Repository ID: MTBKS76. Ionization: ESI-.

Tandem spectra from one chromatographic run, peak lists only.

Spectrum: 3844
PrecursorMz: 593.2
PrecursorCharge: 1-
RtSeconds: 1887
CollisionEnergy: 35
ions:
  207.1: 17
  208.3: 6
  284.3: 7
  285.0: 100
  286.1: 18
  304.0: 19
  450.1: 10
  450.8: 18
  451.9: 6
  524.3: 15
  525.0: 34
  525.9: 12
  526.9: 7
  533.0: 8
  534.0: 12
  547.0: 6
  547.8: 7
  573.3: 8

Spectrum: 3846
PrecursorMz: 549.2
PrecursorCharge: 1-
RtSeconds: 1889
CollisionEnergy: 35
ions:
  387.1: 100
  388.2: 17

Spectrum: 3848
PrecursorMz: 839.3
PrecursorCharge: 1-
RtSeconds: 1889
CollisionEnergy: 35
ions:
  599.2: 7
  601.4: 8
  617.2: 34
  644.2: 6
  659.2: 12
  675.2: 100
  676.1: 42
  677.1: 73
  678.1: 11
  770.4: 6
  779.1: 85
  780.2: 7
  791.2: 10
  793.1: 10
  805.2: 37
  806.3: 22
  807.3: 13
  821.0: 48

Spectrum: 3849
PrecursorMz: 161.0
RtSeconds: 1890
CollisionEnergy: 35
ions:
  58.8: 4
  72.9: 3
  81.0: 4
  86.9: 2
  89.0: 4
  98.9: 4
  101.1: 2
  102.0: 2
  112.9: 8
  115.9: 7
  117.0: 5
  118.8: 4
  124.9: 55
  126.0: 13
  131.0: 9
  132.7: 2
  141.9: 6
  160.8: 100

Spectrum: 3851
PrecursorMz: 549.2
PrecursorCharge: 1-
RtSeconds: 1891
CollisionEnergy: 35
ions:
  387.1: 100
  388.1: 16

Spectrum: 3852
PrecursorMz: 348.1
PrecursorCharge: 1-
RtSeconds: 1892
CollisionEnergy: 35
ions:
  207.0: 100
  208.0: 5
  278.9: 9
  281.0: 2
  290.8: 39
  304.0: 99
  305.1: 6

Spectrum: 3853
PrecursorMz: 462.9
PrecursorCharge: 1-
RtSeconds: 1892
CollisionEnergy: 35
ions:
  161.0: 2
  163.0: 3
  218.9: 7
  220.8: 3
  394.8: 3
  402.3: 2
  402.9: 3
  403.9: 12
  404.8: 100
  405.8: 18
  415.9: 6
  417.0: 5

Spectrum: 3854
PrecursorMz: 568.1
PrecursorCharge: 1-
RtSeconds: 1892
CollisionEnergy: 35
ions:
  207.1: 16
  218.9: 6
  304.0: 17
  324.8: 4
  347.9: 100
  348.9: 6
  430.4: 3
  432.7: 4
  498.7: 7
  500.5: 10
  501.1: 4
  509.0: 6
  510.9: 3
  520.8: 15
  521.9: 13
  523.0: 7
  531.1: 4
  545.0: 5

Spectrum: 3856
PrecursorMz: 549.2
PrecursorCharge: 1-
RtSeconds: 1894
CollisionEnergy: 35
ions:
  387.1: 100
  388.2: 19

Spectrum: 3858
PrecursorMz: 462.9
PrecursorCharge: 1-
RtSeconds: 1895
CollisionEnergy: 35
ions:
  160.8: 2
  162.9: 3
  219.1: 5
  220.9: 5
  394.8: 4
  402.9: 3
  404.2: 26
  404.9: 100
  405.9: 17
  415.1: 2
  415.8: 5
  416.9: 4
  441.1: 3
  445.3: 2

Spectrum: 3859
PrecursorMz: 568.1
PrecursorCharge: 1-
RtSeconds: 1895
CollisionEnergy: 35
ions:
  207.0: 27
  218.9: 4
  270.9: 5
  272.0: 5
  304.1: 23
  322.9: 4
  347.9: 100
  407.1: 5
  498.4: 5
  499.7: 7
  500.7: 5
  508.8: 6
  510.6: 8
  520.6: 10
  521.7: 10
  522.6: 9
  523.4: 6
  550.3: 4

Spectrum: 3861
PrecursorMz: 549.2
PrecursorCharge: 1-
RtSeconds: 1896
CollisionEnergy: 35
ions:
  387.1: 100
  388.1: 20
